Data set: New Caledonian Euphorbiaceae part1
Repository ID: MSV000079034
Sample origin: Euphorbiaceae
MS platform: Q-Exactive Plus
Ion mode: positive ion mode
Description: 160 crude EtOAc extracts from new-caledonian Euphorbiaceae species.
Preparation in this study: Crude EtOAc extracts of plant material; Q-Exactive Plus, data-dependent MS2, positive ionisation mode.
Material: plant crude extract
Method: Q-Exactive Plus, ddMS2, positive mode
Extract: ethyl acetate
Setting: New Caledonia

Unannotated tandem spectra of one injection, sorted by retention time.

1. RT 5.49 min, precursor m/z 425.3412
[69.071,310] [81.070,725]
[93.070,375] [95.086,1000]
[105.070,356] [107.086,781]
[109.101,602] [119.085,475]
[121.101,685] [123.117,366]
[133.101,579] [135.117,684]
[137.132,618] [145.101,306]
[147.117,479] [149.132,406]
[159.117,563] [161.132,514]
[173.132,326] [175.148,366]
[189.163,372] [191.179,522]

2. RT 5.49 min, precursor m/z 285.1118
[131.049,176] [159.116,57]
[167.085,59] [194.072,49]
[195.080,458] [196.087,130]
[197.096,120] [199.111,59]
[209.096,77] [212.083,219]
[223.075,383] [224.081,97]
[225.090,95] [227.106,1000]
[228.110,92] [233.900,64]
[239.071,52] [240.077,241]
[255.101,805] [256.105,93]
[270.088,50] [285.111,139]

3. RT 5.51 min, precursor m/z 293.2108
[55.055,149] [57.034,239]
[67.055,263] [69.070,169]
[79.055,282] [81.070,465]
[83.086,171] [85.065,159]
[91.055,181] [93.070,339]
[95.086,302] [105.070,233]
[107.086,314] [109.101,192]
[119.086,261] [121.101,235]
[131.086,220] [133.101,268]
[145.101,148] [219.174,1000]
[275.201,179] [293.214,257]

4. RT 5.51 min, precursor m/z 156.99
[74.938,293] [78.997,30]
[92.948,107] [97.008,68]
[106.992,170] [115.964,1000]
[116.973,21] [125.002,242]
[133.975,236]

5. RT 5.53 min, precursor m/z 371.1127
[69.070,45] [79.055,147]
[81.070,60] [83.086,62]
[95.086,50] [107.049,744]
[109.101,35] [124.052,128]
[125.060,71] [152.047,40]
[161.059,101] [167.070,854]
[217.049,1000] [218.052,65]
[265.086,34] [268.263,75]
[279.065,44] [293.081,91]
[299.091,165] [307.059,47]
[338.079,49] [353.101,37]

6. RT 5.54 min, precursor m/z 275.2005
[55.055,341] [67.055,442]
[69.070,325] [79.055,384]
[81.070,624] [83.086,220]
[91.055,505] [93.070,425]
[95.086,349] [105.070,870]
[107.086,464] [109.101,269]
[117.070,227] [119.086,822]
[121.101,271] [131.085,342]
[133.101,1000] [145.101,404]
[147.117,702] [149.096,400]
[159.116,348] [275.201,769]

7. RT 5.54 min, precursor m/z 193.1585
[69.070,311] [71.050,264]
[81.070,184] [85.065,146]
[93.070,295] [95.049,312]
[95.086,350] [97.101,124]
[105.070,212] [107.086,379]
[109.065,1000] [109.101,252]
[119.086,352] [121.101,157]
[123.081,132] [123.117,289]
[133.101,326] [135.117,629]
[137.096,226] [149.133,122]
[175.148,694] [193.158,784]

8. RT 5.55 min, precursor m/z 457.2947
[59.050,63] [67.055,137]
[69.034,1000] [71.049,36]
[81.070,64] [85.065,71]
[93.070,62] [95.049,371]
[95.086,76] [107.086,118]
[109.101,76] [113.060,805]
[121.101,56] [127.076,44]
[131.085,33] [133.101,65]
[143.085,32] [145.085,81]
[145.101,31] [157.101,70]
[225.164,57] [295.205,158]

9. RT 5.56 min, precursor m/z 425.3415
[64.038,284] [69.070,321]
[81.070,621] [93.070,336]
[95.086,1000] [105.070,307]
[107.086,689] [109.101,538]
[119.086,390] [121.101,570]
[123.117,375] [133.101,545]
[135.117,551] [137.132,329]
[147.116,533] [149.132,372]
[159.117,364] [161.132,383]
[175.148,394] [177.127,283]
[189.164,312] [191.179,438]

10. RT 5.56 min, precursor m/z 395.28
[57.070,38] [81.070,25]
[95.086,33] [96.081,38]
[98.097,1000] [99.100,44]
[107.086,40] [109.101,26]
[121.101,22] [182.154,182]
[311.117,551] [312.118,50]
[395.278,116]

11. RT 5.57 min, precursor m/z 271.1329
[197.095,28] [224.083,24]
[225.091,62] [227.106,80]
[228.110,32] [239.106,49]
[240.114,1000] [241.086,23]
[241.118,131] [255.101,192]
[256.108,335] [257.112,33]
[271.132,182]

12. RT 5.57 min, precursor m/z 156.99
[74.938,304] [78.998,24]
[92.948,97] [97.008,60]
[106.992,135] [115.964,1000]
[116.972,21] [125.003,220]
[133.975,236]

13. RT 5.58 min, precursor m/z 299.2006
[55.055,116] [69.070,123]
[81.070,132] [83.086,124]
[95.086,175] [107.086,105]
[109.101,127] [147.080,118]
[173.096,542] [185.096,161]
[187.112,472] [197.097,162]
[199.112,359] [201.127,170]
[211.111,552] [213.094,193]
[213.127,1000] [225.128,227]
[239.143,128] [281.190,280]
[282.278,109] [299.199,193]

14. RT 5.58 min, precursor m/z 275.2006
[55.055,377] [67.055,628]
[69.070,264] [79.055,652]
[81.070,459] [91.055,460]
[93.070,583] [95.086,356]
[105.070,702] [107.049,223]
[107.086,737] [109.101,375]
[119.086,648] [121.101,395]
[131.085,240] [133.101,722]
[135.117,236] [145.101,319]
[147.117,588] [149.096,1000]
[159.117,220] [275.200,571]

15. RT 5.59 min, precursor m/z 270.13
[57.071,34] [71.086,30]
[81.070,38] [93.070,25]
[95.086,35] [109.101,40]
[119.086,27] [197.095,37]
[209.096,38] [212.083,25]
[224.084,31] [225.091,76]
[227.107,283] [228.111,31]
[239.107,76] [240.114,1000]
[255.101,764] [256.109,350]

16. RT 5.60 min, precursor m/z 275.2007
[55.055,265] [67.055,445]
[69.070,267] [79.055,373]
[81.070,420] [91.055,363]
[93.070,433] [95.086,291]
[97.065,212] [105.070,671]
[107.049,197] [107.086,552]
[109.101,313] [119.086,613]
[121.101,271] [131.085,199]
[133.101,781] [145.101,284]
[147.117,577] [149.096,1000]
[159.117,208] [275.201,685]

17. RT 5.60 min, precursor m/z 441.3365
[81.070,1000] [93.070,394]
[95.086,734] [105.070,409]
[107.086,729] [109.101,502]
[113.096,273] [119.086,418]
[121.101,780] [133.101,798]
[135.117,610] [145.101,422]
[147.117,583] [159.117,854]
[161.132,518] [173.132,359]
[175.148,625] [185.132,285]
[187.148,511] [191.180,255]
[199.148,262] [201.164,571]

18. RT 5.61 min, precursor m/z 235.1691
[57.070,332] [63.910,72]
[67.055,19] [69.070,23]
[79.055,11] [81.070,48]
[91.054,18] [93.070,33]
[95.086,48] [107.086,42]
[109.101,21] [119.086,22]
[121.101,30] [123.044,19]
[133.101,24] [147.117,17]
[159.116,16] [179.106,423]
[180.110,42] [189.163,32]
[217.158,18] [235.169,1000]

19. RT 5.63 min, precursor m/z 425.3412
[69.070,346] [81.070,651]
[93.070,428] [95.086,1000]
[105.070,455] [107.086,586]
[109.101,565] [119.086,491]
[121.101,685] [123.117,333]
[133.101,612] [135.117,713]
[137.132,422] [147.117,646]
[149.133,531] [159.117,666]
[161.132,433] [175.148,490]
[177.128,345] [189.164,371]
[191.179,622] [235.170,329]

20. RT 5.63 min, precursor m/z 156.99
[74.938,305] [78.997,20]
[92.948,107] [97.008,53]
[106.992,127] [115.964,1000]
[116.973,23] [125.002,201]
[133.974,244]

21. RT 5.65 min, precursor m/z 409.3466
[69.070,303] [81.070,711]
[93.070,358] [95.086,1000]
[105.070,279] [107.086,433]
[109.101,540] [119.086,324]
[121.101,604] [123.117,365]
[133.101,344] [135.116,512]
[137.132,353] [145.101,385]
[147.116,286] [149.132,362]
[159.117,415] [161.132,346]
[173.132,250] [187.148,292]
[191.179,234] [201.164,317]

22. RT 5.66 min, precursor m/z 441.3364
[81.070,365] [85.065,132]
[93.070,174] [95.049,1000]
[95.086,375] [107.086,256]
[109.101,260] [119.086,177]
[121.101,264] [131.049,963]
[133.101,225] [135.117,231]
[145.101,155] [147.117,217]
[157.101,146] [159.117,200]
[161.133,154] [175.147,192]
[189.163,174] [191.179,158]
[209.132,136] [223.148,343]

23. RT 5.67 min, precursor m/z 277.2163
[55.055,182] [67.055,279]
[69.070,242] [79.055,442]
[81.070,559] [83.086,179]
[91.055,133] [93.070,1000]
[95.086,460] [97.102,83]
[105.070,167] [107.086,758]
[109.101,253] [119.086,170]
[121.101,798] [133.101,200]
[135.117,911] [145.101,81]
[147.117,146] [149.133,411]
[161.133,113] [277.216,330]

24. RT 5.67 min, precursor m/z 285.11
[116.972,67] [195.080,335]
[196.088,119] [197.096,88]
[199.076,96] [209.096,63]
[211.075,73] [212.083,165]
[223.075,264] [224.082,79]
[225.091,86] [227.106,1000]
[228.109,89] [233.899,150]
[239.070,356] [240.076,220]
[253.086,71] [255.101,727]
[256.105,81] [269.081,715]
[270.084,264] [285.108,532]

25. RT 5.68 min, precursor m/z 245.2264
[67.055,336] [69.070,251]
[79.055,213] [81.070,605]
[93.070,443] [95.086,783]
[97.101,201] [105.070,248]
[107.086,454] [109.101,451]
[119.086,313] [121.101,677]
[123.117,249] [133.101,612]
[135.117,406] [147.117,427]
[149.132,573] [161.132,702]
[163.148,415] [175.148,554]
[189.164,360] [245.226,1000]

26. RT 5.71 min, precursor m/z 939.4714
[85.029,40] [97.065,46]
[113.060,28] [327.141,347]
[328.145,31] [471.220,22]
[513.282,39] [799.424,87]
[800.426,29] [817.435,1000]
[818.438,302] [939.474,32]

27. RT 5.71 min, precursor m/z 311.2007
[81.070,683] [85.065,291]
[105.070,217] [107.086,221]
[119.086,267] [143.086,227]
[157.101,366] [169.101,258]
[171.117,277] [183.117,320]
[195.117,303] [209.133,354]
[223.148,604] [235.148,239]
[249.164,371] [250.171,298]
[251.143,335] [251.179,374]
[265.195,334] [275.179,338]
[293.190,752] [311.201,1000]

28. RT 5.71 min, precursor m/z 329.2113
[79.055,261] [81.070,766]
[85.065,365] [107.086,1000]
[119.086,274] [131.086,303]
[145.101,355] [149.096,270]
[157.101,337] [159.117,278]
[171.117,311] [199.148,294]
[203.143,418] [209.133,405]
[223.148,316] [251.179,427]
[265.196,253] [267.211,350]
[269.190,269] [293.190,754]
[311.201,568] [329.211,348]

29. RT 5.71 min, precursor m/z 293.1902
[71.050,128] [81.070,143]
[85.065,713] [143.086,119]
[155.086,140] [157.101,248]
[181.101,110] [193.101,105]
[195.117,162] [207.117,142]
[209.133,428] [221.133,132]
[223.148,870] [233.133,107]
[235.148,273] [237.128,109]
[249.164,489] [250.171,480]
[251.179,236] [260.156,111]
[275.179,244] [293.190,1000]

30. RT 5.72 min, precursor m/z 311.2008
[81.070,1000] [85.065,365]
[93.070,326] [95.086,307]
[105.070,303] [107.086,344]
[119.086,326] [157.101,359]
[171.117,328] [183.117,344]
[195.117,314] [209.133,478]
[223.148,654] [235.148,320]
[249.164,374] [250.170,411]
[251.143,397] [251.179,486]
[265.195,358] [275.179,347]
[293.190,801] [311.201,973]

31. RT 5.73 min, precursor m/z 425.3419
[81.071,652] [93.070,377]
[95.086,1000] [105.070,401]
[107.086,560] [109.102,628]
[119.086,460] [121.102,673]
[123.117,301] [133.102,436]
[135.117,525] [137.132,405]
[145.101,324] [147.117,437]
[149.133,369] [159.117,355]
[161.133,370] [173.133,290]
[175.149,286] [187.148,267]
[189.164,349] [191.180,364]

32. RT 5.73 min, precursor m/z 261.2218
[67.055,511] [79.055,532]
[81.070,771] [93.070,1000]
[95.086,682] [105.070,236]
[107.086,823] [109.102,320]
[119.086,275] [121.101,904]
[131.086,262] [133.101,301]
[135.117,825] [145.101,283]
[147.117,281] [149.133,710]
[159.117,232] [161.132,300]
[163.148,514] [173.133,261]
[243.211,693] [261.221,750]

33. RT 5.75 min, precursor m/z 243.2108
[67.055,138] [81.070,207]
[91.055,78] [93.070,85]
[95.086,202] [105.070,115]
[107.086,114] [109.102,183]
[119.086,169] [121.101,213]
[131.086,226] [133.101,223]
[135.117,192] [145.101,240]
[147.117,305] [149.133,107]
[159.117,228] [161.132,367]
[173.133,336] [187.148,235]
[201.164,93] [243.211,1000]

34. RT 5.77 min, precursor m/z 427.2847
[69.071,37] [81.070,92]
[93.070,65] [95.049,153]
[95.086,122] [105.070,58]
[107.086,77] [109.101,82]
[119.086,93] [121.101,76]
[123.044,1000] [123.117,128]
[124.048,46] [133.101,67]
[135.117,60] [145.101,48]
[147.117,84] [149.133,44]
[159.117,60] [161.132,46]
[173.132,36] [187.148,39]

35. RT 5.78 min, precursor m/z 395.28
[57.070,30] [63.918,87]
[81.070,29] [85.065,25]
[93.070,20] [95.086,32]
[96.081,26] [98.097,1000]
[99.100,32] [107.086,25]
[109.101,29] [119.086,30]
[121.101,25] [133.101,27]
[135.117,35] [145.102,30]
[147.117,32] [182.154,166]
[294.091,34] [311.117,514]
[312.120,69] [395.277,179]

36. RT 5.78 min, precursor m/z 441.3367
[81.070,709] [95.086,1000]
[105.070,419] [107.086,530]
[109.101,542] [119.086,433]
[121.101,433] [123.117,383]
[131.049,434] [133.101,548]
[135.117,412] [137.132,615]
[145.101,316] [147.117,551]
[149.132,293] [159.117,293]
[161.132,476] [173.133,304]
[187.148,877] [189.164,385]
[191.179,683] [203.179,310]

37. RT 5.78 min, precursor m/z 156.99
[74.938,298] [92.948,103]
[97.008,54] [106.992,112]
[115.964,1000] [125.003,170]
[133.975,232]

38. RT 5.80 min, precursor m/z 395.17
[57.071,28] [81.070,33]
[85.065,29] [95.086,35]
[96.081,32] [98.097,1000]
[99.100,31] [107.085,20]
[109.101,23] [119.086,24]
[133.101,28] [135.117,22]
[182.154,160] [311.117,494]
[312.120,57] [395.175,26]

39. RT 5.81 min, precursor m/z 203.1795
[64.001,133] [67.055,66]
[69.070,150] [81.070,271]
[84.960,183] [91.054,117]
[93.070,118] [95.086,523]
[105.070,583] [107.086,292]
[109.101,489] [119.086,442]
[121.101,277] [123.117,80]
[133.101,652] [134.104,62]
[135.117,72] [147.117,919]
[161.132,336] [175.148,212]
[185.133,83] [203.179,1000]

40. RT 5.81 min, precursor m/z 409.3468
[81.070,398] [93.070,222]
[95.086,857] [105.070,199]
[107.086,552] [109.101,487]
[119.086,281] [121.101,601]
[123.117,200] [133.101,353]
[135.117,333] [145.101,200]
[147.117,323] [149.132,630]
[161.132,273] [163.148,397]
[175.148,387] [177.164,788]
[187.148,321] [189.164,306]
[203.179,1000] [205.159,586]

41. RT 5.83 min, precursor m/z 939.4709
[85.029,32] [97.065,48]
[113.060,25] [327.141,375]
[328.144,28] [471.218,29]
[513.281,38] [799.422,101]
[800.425,32] [817.434,1000]
[818.437,292] [939.470,43]

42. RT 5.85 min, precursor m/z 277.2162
[55.055,144] [67.055,367]
[69.071,201] [71.086,219]
[79.055,497] [81.070,544]
[83.086,152] [91.055,156]
[93.070,1000] [95.086,399]
[99.081,115] [105.070,155]
[107.086,750] [109.102,199]
[119.086,195] [121.101,664]
[133.101,190] [135.117,859]
[147.117,115] [149.133,318]
[179.143,122] [277.216,339]

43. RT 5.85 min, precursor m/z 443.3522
[69.070,239] [81.070,450]
[83.086,150] [93.070,152]
[95.086,1000] [107.086,410]
[109.101,595] [119.086,183]
[121.101,488] [123.117,228]
[127.112,178] [133.101,374]
[135.117,312] [137.132,518]
[147.117,283] [149.133,284]
[159.117,171] [175.148,206]
[177.164,454] [187.148,150]
[203.179,323] [213.164,191]

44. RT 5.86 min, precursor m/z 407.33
[69.071,474] [81.070,686]
[93.070,325] [95.086,1000]
[107.086,653] [109.101,650]
[119.086,455] [121.101,678]
[133.101,537] [135.117,384]
[145.101,541] [147.117,453]
[159.117,449] [161.133,344]
[163.148,304] [173.133,378]
[175.148,355] [185.133,342]
[187.148,632] [189.164,384]
[201.164,679] [407.330,484]

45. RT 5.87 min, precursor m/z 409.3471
[69.071,230] [81.070,423]
[93.070,252] [95.086,982]
[107.086,584] [109.101,554]
[119.086,321] [121.101,654]
[133.101,380] [135.117,378]
[145.101,265] [147.117,352]
[149.132,608] [161.132,319]
[163.112,242] [163.148,448]
[175.148,376] [177.164,699]
[187.148,324] [189.164,376]
[203.179,1000] [205.159,683]

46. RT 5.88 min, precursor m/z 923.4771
[69.034,23] [85.029,50]
[97.065,45] [113.060,33]
[327.141,407] [328.144,42]
[497.289,21] [783.429,97]
[784.435,22] [801.440,1000]
[802.443,332] [923.478,39]

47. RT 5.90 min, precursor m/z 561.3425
[63.999,447] [81.071,44]
[83.049,31] [107.086,32]
[109.102,37] [121.102,28]
[142.030,29] [149.057,34]
[160.086,48] [161.057,126]
[177.088,29] [189.088,56]
[229.120,1000] [230.124,50]
[257.150,32] [297.151,50]
[297.183,652] [298.185,59]
[299.888,31] [329.210,46]
[397.234,45]

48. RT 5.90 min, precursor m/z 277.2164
[55.055,167] [67.055,298]
[69.071,274] [79.055,448]
[81.070,503] [83.086,216]
[91.055,120] [93.070,1000]
[95.086,403] [105.070,190]
[107.086,667] [109.102,189]
[119.086,195] [121.101,609]
[133.101,191] [135.117,596]
[147.117,164] [149.132,279]
[161.132,107] [163.148,98]
[235.169,138] [277.217,260]

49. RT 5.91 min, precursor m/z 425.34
[69.071,187] [81.070,488]
[93.070,285] [95.086,747]
[105.070,265] [107.086,374]
[109.102,438] [119.086,298]
[121.101,459] [123.117,215]
[133.101,455] [135.117,400]
[137.133,278] [145.101,184]
[147.117,511] [149.133,300]
[159.117,273] [161.132,1000]
[173.133,180] [175.148,210]
[189.164,312] [191.180,291]

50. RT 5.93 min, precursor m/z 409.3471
[69.071,517] [81.070,884]
[95.086,1000] [105.070,330]
[107.086,484] [109.101,619]
[119.086,343] [121.101,636]
[123.117,389] [133.101,359]
[135.117,562] [137.132,720]
[145.101,370] [147.117,346]
[149.132,337] [161.132,443]
[175.148,348] [191.180,377]
[201.164,436] [205.159,466]
[219.174,439] [409.346,400]

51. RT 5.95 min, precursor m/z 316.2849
[57.071,32] [70.066,140]
[71.086,29] [88.076,635]
[106.086,1000] [208.989,24]
[255.231,226] [256.235,23]
[298.274,30]

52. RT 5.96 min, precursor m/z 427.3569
[57.070,102] [69.070,310]
[81.070,781] [93.070,173]
[95.086,1000] [105.070,113]
[107.086,196] [109.101,393]
[119.085,125] [121.101,254]
[123.117,290] [131.086,112]
[133.101,167] [135.117,221]
[137.132,967] [145.101,137]
[147.117,128] [149.133,193]
[159.117,139] [161.132,118]
[185.133,111] [213.164,117]

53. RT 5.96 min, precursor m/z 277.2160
[55.055,245] [67.055,641]
[69.070,581] [79.055,584]
[81.034,501] [81.070,751]
[83.086,217] [91.055,215]
[93.070,1000] [95.049,453]
[95.086,418] [105.070,308]
[107.086,673] [109.101,303]
[119.086,276] [121.101,556]
[133.101,302] [135.117,432]
[147.117,271] [149.132,227]
[151.112,256] [277.216,423]

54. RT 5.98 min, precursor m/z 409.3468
[69.070,357] [81.070,846]
[95.086,1000] [97.065,238]
[105.070,322] [107.086,462]
[109.101,560] [119.086,333]
[121.101,502] [123.117,379]
[133.101,292] [135.117,395]
[137.133,715] [145.101,371]
[147.117,254] [149.133,270]
[159.117,263] [161.132,277]
[191.180,346] [201.164,340]
[205.158,325] [219.174,299]

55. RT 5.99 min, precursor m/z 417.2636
[55.055,65] [67.055,293]
[69.070,155] [71.050,68]
[79.055,195] [81.070,383]
[83.086,68] [91.054,70]
[93.070,390] [95.050,218]
[95.086,477] [98.097,157]
[105.070,74] [107.086,279]
[109.101,177] [119.086,126]
[121.101,353] [123.044,1000]
[133.101,209] [135.116,221]
[149.133,131] [167.070,66]

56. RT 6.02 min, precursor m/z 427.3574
[57.071,311] [69.071,320]
[81.070,774] [83.086,172]
[89.060,209] [93.070,143]
[95.086,1000] [105.070,140]
[107.086,309] [109.101,463]
[119.086,151] [121.065,292]
[121.101,342] [123.117,325]
[133.101,224] [135.117,302]
[137.133,854] [145.101,167]
[147.117,209] [149.133,216]
[159.117,217] [161.132,204]

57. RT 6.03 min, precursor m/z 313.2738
[55.055,121] [57.034,352]
[57.071,1000] [67.055,191]
[69.070,220] [71.086,762]
[81.070,323] [83.086,182]
[85.102,457] [95.086,510]
[97.102,124] [103.076,59]
[107.086,119] [109.101,216]
[121.101,74] [123.117,76]
[135.117,97] [157.101,80]
[218.868,116] [295.205,87]
[308.900,81] [313.274,80]

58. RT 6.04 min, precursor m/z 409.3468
[69.070,331] [81.070,751]
[93.070,320] [95.086,1000]
[105.070,350] [107.086,517]
[109.101,561] [119.086,320]
[121.101,614] [123.117,358]
[131.086,387] [133.101,377]
[135.117,517] [137.132,559]
[145.101,547] [147.117,355]
[149.132,348] [159.117,412]
[161.132,383] [175.148,290]
[191.179,412] [201.164,458]

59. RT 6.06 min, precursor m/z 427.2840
[57.071,141] [64.054,201]
[67.055,133] [69.071,257]
[81.070,604] [93.070,149]
[95.086,1000] [105.070,201]
[107.086,315] [109.101,394]
[119.086,301] [121.101,288]
[123.117,221] [131.086,146]
[133.101,233] [135.117,224]
[137.132,590] [145.101,186]
[147.117,236] [149.132,149]
[159.117,240] [161.132,185]

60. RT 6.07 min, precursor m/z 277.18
[55.055,124] [67.055,221]
[69.071,218] [79.055,286]
[81.034,98] [81.070,372]
[83.086,115] [93.070,583]
[95.050,111] [95.086,222]
[105.070,141] [107.086,341]
[109.101,118] [111.044,113]
[119.086,116] [121.101,235]
[133.101,135] [135.117,184]
[137.060,1000] [147.117,151]
[149.132,116] [161.132,112]

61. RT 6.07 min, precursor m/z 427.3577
[57.071,145] [67.055,146]
[69.071,313] [81.070,600]
[83.086,130] [93.070,217]
[95.086,1000] [105.070,156]
[107.086,292] [109.102,435]
[119.086,219] [121.101,308]
[123.117,243] [133.101,206]
[135.117,265] [137.133,704]
[145.101,150] [147.117,205]
[149.132,200] [159.117,162]
[161.133,151] [201.164,123]

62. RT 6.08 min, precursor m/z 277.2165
[55.055,78] [67.055,145]
[69.070,149] [79.055,205]
[81.070,287] [93.070,404]
[95.049,75] [95.086,165]
[105.070,89] [107.086,233]
[109.065,86] [109.101,80]
[111.044,99] [119.086,97]
[121.101,156] [133.101,84]
[135.117,147] [137.060,1000]
[147.117,116] [149.132,82]
[161.133,71] [277.216,161]

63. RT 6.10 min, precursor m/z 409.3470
[69.070,447] [81.070,682]
[93.070,267] [95.086,1000]
[105.070,297] [107.086,432]
[109.101,547] [119.086,368]
[121.101,515] [123.117,392]
[133.101,319] [135.117,459]
[137.132,531] [145.101,335]
[147.117,329] [149.132,288]
[159.117,299] [161.132,363]
[175.148,270] [191.180,301]
[201.164,302] [205.158,257]
